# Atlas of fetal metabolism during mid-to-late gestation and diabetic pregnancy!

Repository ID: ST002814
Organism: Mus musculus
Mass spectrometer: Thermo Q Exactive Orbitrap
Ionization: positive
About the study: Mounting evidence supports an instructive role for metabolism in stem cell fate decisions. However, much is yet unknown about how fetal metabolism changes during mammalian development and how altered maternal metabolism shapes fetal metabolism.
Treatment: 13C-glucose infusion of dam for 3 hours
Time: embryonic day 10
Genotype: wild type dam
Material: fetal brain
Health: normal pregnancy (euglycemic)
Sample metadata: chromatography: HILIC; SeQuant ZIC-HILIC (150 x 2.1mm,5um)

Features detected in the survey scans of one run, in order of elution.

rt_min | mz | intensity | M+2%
10.24 | 519.178 | 1.7e4 | -
10.24 | 171.137 | 1.6e4 | -
10.24 | 831.078 | 1.5e4 | -
10.24 | 311.199 | 1.5e4 | -
10.24 | 755.094 | 1.4e4 | -
10.24 | 235.169 | 1.1e4 | -
10.24 | 216.123 | 1.0e4 | -
10.24 | 202.107 | 9.6e3 | -
10.24 | 213.132 | 8.8e3 | -
10.24 | 151.086 | 8.0e3 | -
10.24 | 232.118 | 7.3e3 | -
10.24 | 146.117 | 7.2e3 | -
10.24 | 117.139 | 7.1e3 | -
10.24 | 159.124 | 6.4e3 | -
10.24 | 128.107 | 6.3e3 | -
10.30 | 315.158 | 1.9e5 | -
10.30 | 277.102 | 9.1e4 | -
10.30 | 612.126 | 3.5e4 | -
10.30 | 342.201 | 2.6e4 | -
10.30 | 212.115 | 2.6e4 | -
10.30 | 195.025 | 1.7e4 | -
10.30 | 556.137 | 1.7e4 | -
10.30 | 467.996 | 1.0e4 | -
10.30 | 103.087 | 8.0e3 | -
10.30 | 195.065 | 8.0e3 | -
10.30 | 187.108 | 6.9e3 | -
10.30 | 188.092 | 6.9e3 | -
10.30 | 104.075 | 6.8e3 | -
10.30 | 214.008 | 6.1e3 | -
10.36 | 263.087 | 1.4e5 | -
10.36 | 733.105 | 5.9e4 | 19
10.36 | 243.137 | 1.9e4 | -
10.36 | 423.182 | 1.4e4 | -
10.36 | 118.120 | 9.5e3 | -
10.36 | 184.045 | 7.9e3 | -
10.36 | 160.133 | 7.8e3 | -
10.36 | 213.063 | 6.6e3 | -
10.42 | 711.125 | 1.2e5 | 15
10.42 | 248.076 | 7.9e4 | -
10.42 | 249.071 | 6.8e4 | -
10.42 | 245.076 | 1.9e4 | -
10.42 | 271.053 | 1.4e4 | -
10.42 | 240.915 | 1.2e4 | -
10.42 | 118.052 | 9.8e3 | -
10.42 | 262.897 | 9.3e3 | -
10.42 | 104.059 | 8.7e3 | -
10.42 | 171.089 | 8.5e3 | -
10.42 | 384.220 | 6.7e3 | -
10.47 | 142.938 | 8.7e4 | -
10.47 | 137.983 | 4.0e4 | -
10.47 | 198.943 | 3.8e4 | -
10.47 | 244.023 | 2.7e4 | -
10.47 | 193.988 | 2.2e4 | -
10.47 | 260.001 | 1.8e4 | -
10.47 | 262.887 | 1.7e4 | -
10.47 | 183.965 | 1.5e4 | -
10.47 | 300.974 | 1.5e4 | -
10.47 | 158.912 | 1.5e4 | -
10.47 | 224.978 | 1.3e4 | -
10.47 | 164.920 | 1.3e4 | -
10.47 | 316.951 | 1.3e4 | -
10.47 | 318.892 | 1.2e4 | -
10.47 | 218.975 | 1.2e4 | -
10.47 | 293.097 | 7.9e3 | -
10.47 | 220.133 | 6.7e3 | -
10.54 | 212.060 | 1.1e5 | -
10.54 | 212.132 | 5.1e4 | -
10.54 | 212.125 | 4.9e4 | -
10.54 | 290.072 | 1.1e4 | -
10.54 | 235.117 | 1.0e4 | -
10.54 | 724.874 | 8.1e3 | -
10.59 | 484.975 | 1.2e5 | 25
10.59 | 212.175 | 1.1e5 | -
10.59 | 547.971 | 9.7e4 | 27
10.59 | 505.011 | 8.6e4 | -
10.59 | 506.957 | 7.7e4 | 21
10.59 | 507.018 | 6.3e4 | -
10.59 | 444.031 | 5.1e4 | 23
10.59 | 506.015 | 4.8e4 | -
10.59 | 506.943 | 4.1e4 | 21
10.59 | 564.997 | 2.5e4 | -
10.59 | 550.981 | 2.3e4 | -
10.59 | 487.984 | 2.2e4 | -
10.59 | 524.954 | 1.9e4 | -
10.59 | 489.991 | 1.9e4 | -
10.59 | 552.988 | 1.7e4 | -
10.59 | 264.053 | 1.5e4 | -
10.59 | 526.980 | 1.5e4 | -
10.59 | 254.161 | 1.2e4 | -
10.59 | 528.987 | 9.6e3 | -
10.59 | 447.041 | 9.2e3 | -
10.59 | 314.170 | 9.2e3 | -
10.59 | 567.003 | 9.2e3 | -
10.59 | 180.102 | 8.3e3 | -
10.59 | 118.073 | 7.8e3 | -
10.59 | 702.896 | 7.0e3 | -
10.59 | 376.341 | 6.9e3 | -
10.59 | 167.106 | 6.7e3 | -
10.59 | 522.931 | 6.7e3 | -
10.59 | 318.154 | 6.6e3 | -
10.59 | 138.066 | 5.7e3 | -
10.59 | 342.169 | 5.3e3 | -
10.65 | 523.971 | 7.0e4 | 22
10.65 | 250.038 | 2.5e4 | -
10.65 | 192.050 | 2.3e4 | -
10.65 | 193.034 | 2.2e4 | -
10.65 | 563.948 | 2.0e4 | -
10.65 | 604.919 | 1.9e4 | -
10.65 | 528.940 | 1.4e4 | -
10.65 | 488.988 | 1.4e4 | -
10.65 | 626.902 | 1.3e4 | -
10.65 | 509.969 | 1.3e4 | -
10.65 | 541.981 | 1.2e4 | -
10.65 | 310.008 | 1.1e4 | -
10.65 | 569.952 | 1.1e4 | -
10.65 | 511.976 | 1.0e4 | -
10.65 | 509.950 | 7.6e3 | -
10.65 | 330.201 | 6.5e3 | -
10.71 | 164.128 | 6.0e4 | -
10.71 | 230.990 | 4.5e4 | 23
10.71 | 268.066 | 4.1e4 | -
10.71 | 238.092 | 3.8e4 | -
10.71 | 296.097 | 1.8e4 | -
10.71 | 213.071 | 1.8e4 | -
10.71 | 224.076 | 1.4e4 | -
10.71 | 147.029 | 1.2e4 | -
10.71 | 270.073 | 1.1e4 | -
10.71 | 274.040 | 9.7e3 | -
10.71 | 214.074 | 9.4e3 | -
10.77 | 297.056 | 5.0e4 | 29
10.77 | 264.071 | 3.9e4 | -
10.77 | 256.030 | 2.0e4 | -
10.77 | 218.026 | 1.7e4 | -
10.77 | 236.998 | 1.7e4 | -
10.77 | 278.012 | 1.0e4 | -
10.77 | 175.144 | 9.5e3 | -
10.77 | 354.006 | 9.1e3 | -
10.77 | 219.030 | 7.7e3 | -
10.77 | 528.923 | 7.3e3 | -
10.82 | 368.040 | 1.1e4 | -
10.82 | 606.083 | 9.3e3 | -
10.82 | 100.040 | 6.1e3 | -
10.88 | 369.249 | 5.9e4 | -
10.88 | 133.091 | 1.4e4 | -
10.88 | 215.164 | 6.9e3 | -
10.94 | 139.018 | 1.3e5 | -
10.94 | 133.114 | 5.5e4 | -
10.94 | 185.128 | 4.5e4 | -
10.94 | 179.128 | 4.1e4 | -
10.94 | 133.079 | 3.5e4 | -
10.94 | 347.023 | 8.9e3 | -
10.94 | 344.013 | 7.4e3 | -
10.94 | 92.071 | 7.1e3 | -
10.94 | 316.960 | 6.4e3 | -
10.94 | 202.144 | 5.9e3 | -
10.94 | 171.173 | 5.9e3 | -
10.94 | 213.132 | 5.8e3 | -
10.94 | 342.006 | 5.3e3 | -
10.94 | 157.074 | 4.9e3 | -
11.00 | 483.991 | 1.5e5 | 12
11.00 | 155.079 | 8.4e4 | -
11.00 | 357.249 | 6.1e4 | -
11.00 | 344.184 | 4.3e4 | -
11.00 | 133.058 | 4.1e4 | -
11.00 | 505.958 | 3.9e4 | -
11.00 | 133.082 | 3.3e4 | -
11.00 | 546.986 | 2.3e4 | -
11.00 | 522.987 | 2.1e4 | -
11.00 | 177.061 | 1.8e4 | -
11.00 | 70.066 | 1.7e4 | -
11.00 | 163.108 | 1.5e4 | -
11.00 | 116.084 | 1.4e4 | -
11.00 | 196.093 | 1.4e4 | -
11.00 | 527.940 | 1.4e4 | -
11.00 | 195.059 | 1.2e4 | -
11.00 | 603.935 | 1.2e4 | -
11.00 | 487.001 | 1.1e4 | -
11.00 | 275.037 | 1.0e4 | -
11.00 | 116.104 | 9.4e3 | -
11.00 | 300.891 | 9.1e3 | -
11.00 | 133.107 | 8.8e3 | -
11.00 | 489.008 | 7.6e3 | -
11.00 | 274.273 | 6.1e3 | -
11.00 | 156.098 | 5.5e3 | -
11.00 | 421.321 | 4.9e3 | -
11.06 | 306.093 | 2.1e5 | -
11.06 | 328.074 | 6.5e4 | -
11.06 | 505.974 | 1.4e4 | -
11.06 | 177.087 | 1.2e4 | -
11.06 | 344.048 | 9.1e3 | -
11.06 | 174.160 | 8.7e3 | -
11.06 | 137.110 | 8.4e3 | -
11.06 | 253.043 | 7.0e3 | -
11.06 | 177.055 | 6.0e3 | -
11.06 | 112.076 | 4.3e3 | -
11.11 | 133.056 | 6.4e4 | -
11.11 | 212.058 | 5.5e4 | -
11.11 | 133.092 | 3.1e4 | -
11.11 | 133.102 | 2.8e4 | -
11.11 | 133.136 | 2.8e4 | -
